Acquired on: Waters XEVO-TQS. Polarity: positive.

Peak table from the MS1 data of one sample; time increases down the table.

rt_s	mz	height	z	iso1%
397	56.129	1.7e7	-	-
397	56.065	1.7e7	-	-
397	55.937	1.4e7	-	-
397	56.257	1.3e7	-	-
397	55.809	1.3e7	-	-
399	318.878	2.4e7	-	-
399	318.942	2.1e7	-	-
399	319.198	1.9e7	-	-
399	319.326	1.8e7	-	-
399	279.434	1.3e7	-	-
399	279.498	8.0e6	-	-
401	657.320	5.4e7	-	-
401	656.487	5.4e7	-	-
401	657.448	4.2e7	-	-
401	657.704	3.2e7	-	-
401	657.768	2.9e7	-	-
401	657.960	2.6e7	-	-
401	657.832	2.5e7	-	-
401	659.048	2.4e7	-	-
401	659.112	2.4e7	-	-
401	658.024	2.4e7	-	-
401	319.006	2.3e7	-	-
401	658.152	2.1e7	-	-
401	658.536	2.1e7	-	-
401	319.262	1.8e7	-	-
401	658.216	1.7e7	-	-
401	659.368	1.2e7	-	-
403	655.015	9.9e7	-	-
403	654.887	9.3e7	-	-
403	655.079	9.2e7	-	-
403	654.951	9.1e7	-	-
403	654.823	8.9e7	-	-
403	656.935	8.8e7	-	-
403	657.064	8.6e7	-	-
403	654.759	8.4e7	-	-
403	655.143	8.4e7	-	-
403	657.000	8.1e7	-	-
403	654.695	8.1e7	-	-
403	654.631	7.6e7	-	-
403	655.207	7.2e7	-	-
403	655.271	6.9e7	-	-
403	654.567	6.5e7	-	-
403	657.256	6.3e7	-	-
403	654.503	5.0e7	-	-
403	655.335	4.9e7	-	-
403	657.384	4.6e7	-	-
403	655.463	4.2e7	-	-
403	655.975	4.1e7	-	-
403	655.399	4.0e7	-	-
403	656.039	3.9e7	-	-
403	655.591	3.7e7	-	-
403	657.512	3.5e7	-	-
403	655.719	3.4e7	-	-
403	655.911	3.4e7	-	-
403	655.655	3.4e7	-	-
403	655.527	3.3e7	-	-
403	657.576	3.3e7	-	-
403	657.640	3.2e7	-	-
403	655.847	3.1e7	-	-
403	655.783	3.1e7	-	-
403	363.379	2.9e7	-	-
403	657.896	2.6e7	-	-
403	658.920	2.6e7	-	-
403	658.728	2.6e7	-	-
403	658.088	2.5e7	-	-
403	658.984	2.4e7	-	-
403	658.792	2.3e7	-	-
403	658.856	2.3e7	-	-
403	358.321	2.3e7	-	-
403	658.664	2.2e7	-	-
403	658.600	2.1e7	-	-
403	659.176	2.1e7	-	-
403	658.408	1.8e7	-	-
403	659.240	1.8e7	-	-
403	658.472	1.8e7	-	-
403	658.344	1.7e7	-	-
403	658.280	1.6e7	-	-
403	659.304	1.5e7	-	-
403	363.508	1.4e7	-	-
405	461.022	8.1e7	-	-
405	461.214	8.0e7	-	-
405	460.894	7.8e7	-	-
405	461.150	7.7e7	-	-
405	460.958	7.6e7	-	-
405	461.086	7.5e7	-	-
405	461.342	7.0e7	-	-
405	461.278	6.9e7	-	-
405	460.766	6.6e7	-	-
405	460.830	6.4e7	-	-
405	461.406	6.3e7	-	-
405	461.470	5.9e7	-	-
405	460.702	5.3e7	-	-
405	461.534	5.1e7	-	-
405	461.598	3.8e7	-	-
405	461.663	3.1e7	-	-
405	460.638	3.1e7	-	-
405	363.444	2.0e7	-	-
405	363.892	1.1e7	-	-
407	97.950	6.1e7	-	-
407	97.822	5.6e7	-	-
